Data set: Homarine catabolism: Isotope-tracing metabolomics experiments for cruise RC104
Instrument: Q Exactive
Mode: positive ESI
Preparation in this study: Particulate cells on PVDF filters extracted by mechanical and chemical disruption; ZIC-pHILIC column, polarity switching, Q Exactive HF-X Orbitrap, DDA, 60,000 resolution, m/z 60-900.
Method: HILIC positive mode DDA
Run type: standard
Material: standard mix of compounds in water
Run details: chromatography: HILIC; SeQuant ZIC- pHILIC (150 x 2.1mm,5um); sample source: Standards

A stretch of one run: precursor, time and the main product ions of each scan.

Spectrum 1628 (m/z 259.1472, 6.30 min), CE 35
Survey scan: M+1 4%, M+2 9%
217.1587=1000
231.1742=605
119.0859=601
199.1482=546
175.1117=516
57.0707=448
133.1017=439
55.9889=433
73.9993=429
73.9636=415
74.0164=413
74.0933=410
62.9016=394

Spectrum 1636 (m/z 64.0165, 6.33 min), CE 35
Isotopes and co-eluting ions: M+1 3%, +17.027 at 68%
64.0189=1000
55.4355=520
53.0753=509

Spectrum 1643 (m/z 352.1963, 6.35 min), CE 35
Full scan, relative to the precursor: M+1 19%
117.0548=1000
87.0447=742
95.0859=682
335.2955=632
250.0534=522
101.0602=469
242.0368=410
300.1338=380
85.0290=377
81.0705=357
220.0763=351
125.9707=345
280.9942=344
112.8879=325
133.1132=325
59.0609=307
124.0053=301

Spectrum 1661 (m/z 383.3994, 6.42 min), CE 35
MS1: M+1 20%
193.1337=1000
217.9691=606
313.1765=367
217.9564=348
365.2070=219
165.1395=197
306.8181=191
311.0070=163
196.1688=162
269.0181=153
88.0243=143

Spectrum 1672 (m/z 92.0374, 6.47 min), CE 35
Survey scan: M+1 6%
52.0190=1000
65.0267=154
92.0374=87
76.9280=67
52.9603=65

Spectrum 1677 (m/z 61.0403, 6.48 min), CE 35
61.0404=1000
61.0849=50

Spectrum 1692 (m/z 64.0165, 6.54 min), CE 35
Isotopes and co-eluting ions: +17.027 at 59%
64.0189=1000
58.2998=602
50.4189=548
59.7822=545

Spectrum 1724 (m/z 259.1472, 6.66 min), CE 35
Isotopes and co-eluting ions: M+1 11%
215.1707=1000
217.1588=240
199.1485=166
80.9666=104
161.0956=101
189.1637=99
159.8174=86
76.9599=86
240.2030=81
213.1633=79
154.1720=75
68.0161=72

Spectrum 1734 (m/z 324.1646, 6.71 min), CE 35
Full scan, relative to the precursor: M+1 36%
101.0601=1000
87.0445=948
127.9022=711
308.8432=706
209.1926=647

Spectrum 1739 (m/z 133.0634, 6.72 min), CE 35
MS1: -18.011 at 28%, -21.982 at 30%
88.0222=1000
90.1125=707
55.0686=661

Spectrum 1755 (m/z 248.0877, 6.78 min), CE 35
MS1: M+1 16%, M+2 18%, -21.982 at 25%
184.0458=1000
220.7757=692
202.0564=548
161.0296=293
162.9769=288
158.0658=266
147.1166=252
62.0793=223
244.8836=216
76.8982=214
118.9007=208
84.0388=195
154.1693=191
177.9923=188

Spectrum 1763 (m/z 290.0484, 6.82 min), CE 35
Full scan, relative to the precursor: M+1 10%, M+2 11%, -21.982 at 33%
267.0323=1000
249.0219=366
290.0476=344
215.1363=335
242.2475=203
147.0029=90
183.0115=80
272.0055=67
88.0760=55
74.0609=35
73.9904=33
77.0628=31
204.0725=29
193.9762=29
163.1925=28
96.0563=28

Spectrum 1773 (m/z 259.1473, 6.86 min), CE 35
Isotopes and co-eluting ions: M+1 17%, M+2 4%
217.1586=1000
218.7986=953
231.1741=488
218.7855=484
57.0706=387
174.0138=387
175.1121=368
213.1635=312
133.1013=294
127.0135=240

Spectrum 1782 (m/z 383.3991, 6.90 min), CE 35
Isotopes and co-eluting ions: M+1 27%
193.1337=1000
313.1756=399
203.9280=247
226.9180=231
67.9084=200
87.0957=186
178.9963=184
317.7261=183
337.9672=179

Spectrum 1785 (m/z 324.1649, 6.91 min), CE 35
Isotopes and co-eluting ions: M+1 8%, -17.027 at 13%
217.7589=1000
217.7718=671
101.0602=503
273.3419=362
87.0447=286

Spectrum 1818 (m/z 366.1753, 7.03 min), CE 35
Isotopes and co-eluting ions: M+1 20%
117.0550=1000
343.0457=311
315.0486=288
194.1362=279
277.0195=261
67.9063=238
63.0841=233

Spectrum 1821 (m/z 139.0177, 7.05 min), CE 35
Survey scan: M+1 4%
56.9656=1000
121.0398=441
111.0557=122
127.9466=86
81.0031=78

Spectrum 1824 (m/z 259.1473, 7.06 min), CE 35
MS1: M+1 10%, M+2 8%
217.9856=1000
217.1586=239
231.1740=116
171.1167=111
174.0139=96
186.0467=85
226.9071=78
57.0706=78
199.1477=74
241.1579=72
158.9595=62
198.7689=62
109.8995=56

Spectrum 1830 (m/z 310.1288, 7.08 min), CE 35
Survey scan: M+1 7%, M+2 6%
184.0638=1000
127.0728=500
104.1074=281
310.1289=37

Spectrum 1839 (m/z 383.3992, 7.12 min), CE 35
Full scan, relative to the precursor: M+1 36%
193.1336=1000
219.0974=456
219.0845=421
313.1758=281
365.2087=243
266.3007=227
145.0864=218
318.8146=204
198.1488=185
67.9705=183
73.9949=181
220.2269=162

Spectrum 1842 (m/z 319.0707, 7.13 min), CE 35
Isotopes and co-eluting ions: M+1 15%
273.0389=1000
250.0230=476
255.0284=381
184.0638=282
278.0446=207
296.0550=163
232.0129=133
234.0765=105
136.0617=100
233.9600=87
104.1073=84
314.1081=60
226.9272=59
180.8043=44
160.0043=43
77.0885=40

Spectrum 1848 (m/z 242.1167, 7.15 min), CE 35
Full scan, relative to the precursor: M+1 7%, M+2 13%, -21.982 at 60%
184.0638=1000
59.0611=939
104.1074=399
242.1170=248
172.1161=81
180.1749=44
126.1108=41
171.1125=33
226.1804=29
68.0017=27
73.8798=20

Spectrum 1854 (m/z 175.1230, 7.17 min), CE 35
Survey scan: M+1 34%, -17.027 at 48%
175.1230=1000
160.0995=48
119.0859=32
97.9047=23
95.8852=21

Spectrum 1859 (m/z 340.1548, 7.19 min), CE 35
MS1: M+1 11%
127.0728=1000
214.8176=806
214.0909=471
317.0663=251
277.1995=190
250.0227=182
261.0390=95
221.1378=91
235.1888=75
87.9481=74
143.1463=73
73.9081=73
317.0340=72
335.0755=72
74.0752=72
210.9884=71
84.1198=68
70.9236=66
214.1003=64
227.1489=63
83.0860=60
317.1035=57
65.8895=50
64.9368=50

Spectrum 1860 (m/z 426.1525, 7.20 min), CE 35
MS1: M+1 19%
127.0728=1000

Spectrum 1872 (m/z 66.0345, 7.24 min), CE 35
66.0346=1000
52.3450=37
60.6957=33
56.8997=31
54.2429=29
56.2968=29
58.4404=28
55.6606=28
63.0841=27
50.8501=26
50.1833=26

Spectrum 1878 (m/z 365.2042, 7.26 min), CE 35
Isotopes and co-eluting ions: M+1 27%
127.0728=1000
193.1337=99
365.2073=52
226.9086=33
85.0516=28
139.9441=28
217.9862=27
93.0699=21
274.7365=21

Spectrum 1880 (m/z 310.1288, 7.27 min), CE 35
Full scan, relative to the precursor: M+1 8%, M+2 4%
184.0639=1000
127.0729=514
104.1074=275
310.1292=42

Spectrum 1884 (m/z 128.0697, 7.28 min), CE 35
128.0701=1000
86.0548=145
85.0515=135
86.0485=99
60.0564=11

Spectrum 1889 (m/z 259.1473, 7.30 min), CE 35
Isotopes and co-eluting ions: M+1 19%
217.9859=1000
217.1587=422
220.9256=411
57.0707=167
231.1736=157
186.0591=151
171.1162=131
225.7942=122
66.0147=118
189.1271=118
189.1635=111
175.1120=108
77.0030=104
100.0193=104
64.9411=101

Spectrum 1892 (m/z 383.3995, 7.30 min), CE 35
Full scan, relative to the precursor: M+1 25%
193.1335=1000
313.1764=304
206.0462=289
381.6925=270
235.7830=207
274.7701=200

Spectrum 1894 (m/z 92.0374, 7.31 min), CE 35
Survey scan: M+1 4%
52.0190=1000
65.0268=132
92.0373=109
74.0142=60
71.0270=58
73.9696=51
51.0561=51

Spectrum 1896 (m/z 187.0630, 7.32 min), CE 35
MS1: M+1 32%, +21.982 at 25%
105.1106=1000
187.0631=701
128.9536=63
88.0220=52
170.1175=51
104.1073=41
107.1149=36
169.1337=30
87.1003=26
124.1120=25
61.0848=23
83.0861=23

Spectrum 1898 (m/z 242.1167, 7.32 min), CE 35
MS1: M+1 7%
59.0612=1000
184.0639=994
104.1074=412
242.1169=250
172.1163=30
171.1127=20

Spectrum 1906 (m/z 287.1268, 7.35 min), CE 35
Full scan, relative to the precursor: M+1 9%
104.1074=1000
184.0639=375

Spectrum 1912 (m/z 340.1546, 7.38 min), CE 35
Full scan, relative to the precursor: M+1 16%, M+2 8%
127.0728=1000
214.0903=427
218.1758=229
277.1989=113
250.0227=60
301.9974=56
59.9507=54
213.0977=52
88.0762=51
57.0705=42
74.9300=42

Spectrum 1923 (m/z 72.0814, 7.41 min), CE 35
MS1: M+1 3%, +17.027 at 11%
72.0814=1000
55.0550=139
57.0581=46
56.0502=7

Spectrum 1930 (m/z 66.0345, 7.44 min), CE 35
66.0346=1000
60.3530=37
63.2318=31
58.2754=29
61.4224=27
54.1842=27

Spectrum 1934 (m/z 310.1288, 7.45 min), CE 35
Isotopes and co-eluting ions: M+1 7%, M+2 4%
184.0638=1000
127.0728=519
104.1074=269
310.1291=45

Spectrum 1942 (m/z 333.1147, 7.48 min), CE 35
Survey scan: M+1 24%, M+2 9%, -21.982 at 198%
184.0638=1000
104.1074=343
216.0733=181
216.0867=84
245.1362=65
67.9417=38
165.9650=32
97.1183=31
186.9128=28
226.1120=27
